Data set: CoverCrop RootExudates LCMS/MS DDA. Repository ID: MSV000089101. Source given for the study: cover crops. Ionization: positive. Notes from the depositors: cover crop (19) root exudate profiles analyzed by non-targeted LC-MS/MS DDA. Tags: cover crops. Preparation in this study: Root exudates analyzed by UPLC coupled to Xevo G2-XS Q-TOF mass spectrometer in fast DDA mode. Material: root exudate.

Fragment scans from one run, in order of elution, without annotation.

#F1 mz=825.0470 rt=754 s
strong (>30%): 825.0515
medium (5-30%): 216.1341
weak (<5%): 224.8631 406.9673 529.2329 585.5667 735.0920 769.4442 785.0255 803.5546

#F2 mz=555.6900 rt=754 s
strong (>30%): 280.1708 327.1989 380.2522 386.2465 419.3178 452.3445 505.8328 511.3460 517.4034 539.3367

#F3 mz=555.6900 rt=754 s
strong (>30%): 117.0910 133.0847 135.0860 140.0370 207.0613 331.2117 413.2044 520.4007 521.1730 521.3342

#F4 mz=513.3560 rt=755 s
strong (>30%): 99.1231 314.1174 333.0198 339.2248 372.1847 373.2572 376.3635 431.2940 431.9066 473.3783

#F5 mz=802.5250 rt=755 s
strong (>30%): 802.5345
medium (5-30%): 542.0126
weak (<5%): 149.1084 259.2164 295.0976 535.8020 613.5031 727.5132 771.8626 793.5612

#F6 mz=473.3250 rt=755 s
strong (>30%): 173.1216 230.1525 268.2776 297.0523 304.2350 411.2790 417.2672 432.2254 433.3158 456.3323

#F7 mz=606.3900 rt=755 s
strong (>30%): 192.0715 210.1896 271.1599 391.9200 400.1664 407.2499 445.0894 546.3568 570.3683 589.2601

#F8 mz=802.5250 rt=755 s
strong (>30%): 802.5328
weak (<5%): 117.0935 146.9854 446.7992 561.4770 589.2981 635.7207 651.0717 743.4608 771.4168

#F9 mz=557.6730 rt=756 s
strong (>30%): 166.1243 175.1434 217.0600 234.0895 245.1179 299.1590 299.2661 300.6986 486.4031 515.3679

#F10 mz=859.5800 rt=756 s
strong (>30%): 129.1024 767.5131 801.4687 859.5681
medium (5-30%): 479.3231 520.2851 589.4785 677.2473 736.5214 826.5454

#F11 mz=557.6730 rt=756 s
strong (>30%): 153.0670 231.1779 273.1452 336.2617 358.1870 431.3880 440.3981 459.2818 467.3290 555.5759

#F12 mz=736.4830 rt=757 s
strong (>30%): 736.4899
weak (<5%): 323.1262 374.3122 384.1597 439.3831 505.3197 531.6144 577.4005 609.7888 652.6566

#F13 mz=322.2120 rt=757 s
strong (>30%): 265.0148 265.0297 281.0514
medium (5-30%): 135.0831 143.0767 145.1090 210.1165 224.1497 282.0434 282.0535

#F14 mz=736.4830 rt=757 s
strong (>30%): 736.4927
weak (<5%): 117.0903 171.0614 412.7142 426.2495 684.4432 686.8235 691.2701 695.3668 695.8791

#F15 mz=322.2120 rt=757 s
strong (>30%): 281.0543
medium (5-30%): 93.0372 136.0477 248.9903 250.1653 265.0184 266.0156 282.0550 282.0698 322.2100

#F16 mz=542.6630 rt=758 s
strong (>30%): 123.0856 172.1033 258.0515 339.2433 388.4230 445.2051 460.1306 498.6668 508.4243 527.3259

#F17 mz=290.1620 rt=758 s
strong (>30%): 249.9994 250.9676
medium (5-30%): 172.1123 199.0479 205.0168 217.1676 260.1479 275.1338 275.1572 275.1830

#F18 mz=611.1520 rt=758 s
strong (>30%): 137.1349 175.0419 207.0708 221.0911 307.1867 314.2793 356.0724 409.2194 539.4276 551.2382

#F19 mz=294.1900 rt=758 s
strong (>30%): 99.0499 109.1065 195.1043 196.1385 209.1259 222.1383 237.1527 250.1618 252.9471 252.9592

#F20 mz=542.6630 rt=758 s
strong (>30%): 127.0970 157.1299 167.1264 273.1002 369.1139 452.3764 460.2611 468.8156 479.5431 489.4406

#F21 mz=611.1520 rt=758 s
strong (>30%): 233.1870 283.2592 355.0738 356.0847
medium (5-30%): 262.1217 271.1458 355.1938 551.0941 558.1184 606.4973

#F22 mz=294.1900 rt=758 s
strong (>30%): 79.0572 105.0781 109.1025 131.0699 156.0376 169.1242 196.1065 209.1192 252.9704 253.9502

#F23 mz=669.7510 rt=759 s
strong (>30%): 279.0979 398.2523 428.3346 527.4563 545.4084 588.3813 596.6962 641.4227 641.4396 653.4702

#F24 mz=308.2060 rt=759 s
strong (>30%): 98.9842 250.9676 266.9967 267.0082 292.2113
medium (5-30%): 113.0617 197.8656 235.1382 250.9789 251.9746

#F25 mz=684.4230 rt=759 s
strong (>30%): 175.1316 184.8520 541.4747 566.3273 576.3318 597.4748 602.9608 651.5753 679.7727 684.4142

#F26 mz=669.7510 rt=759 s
strong (>30%): 669.7581
medium (5-30%): 183.0688 257.1547 280.3408 329.1934 339.8525 408.0741 442.3279 462.5078 634.4725

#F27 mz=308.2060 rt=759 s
strong (>30%): 79.0584 95.0878 98.9827 212.1461 251.9687 267.0017 268.0003 294.1264
medium (5-30%): 131.0840 219.1344

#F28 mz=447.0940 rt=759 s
strong (>30%): 147.0605 147.0667 187.1514 207.0210 207.0312 250.1487 326.9843 341.0113 343.0147 407.2378

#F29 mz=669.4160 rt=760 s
strong (>30%): 641.4340 641.9330 669.4251
medium (5-30%): 243.2167 276.1765 336.0108 393.1932 485.1166 640.4232 650.4244

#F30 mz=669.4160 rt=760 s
strong (>30%): 395.2568 434.1954 508.1531 549.6259 571.4761 626.2255 628.3716 633.4372 644.3893 651.4199
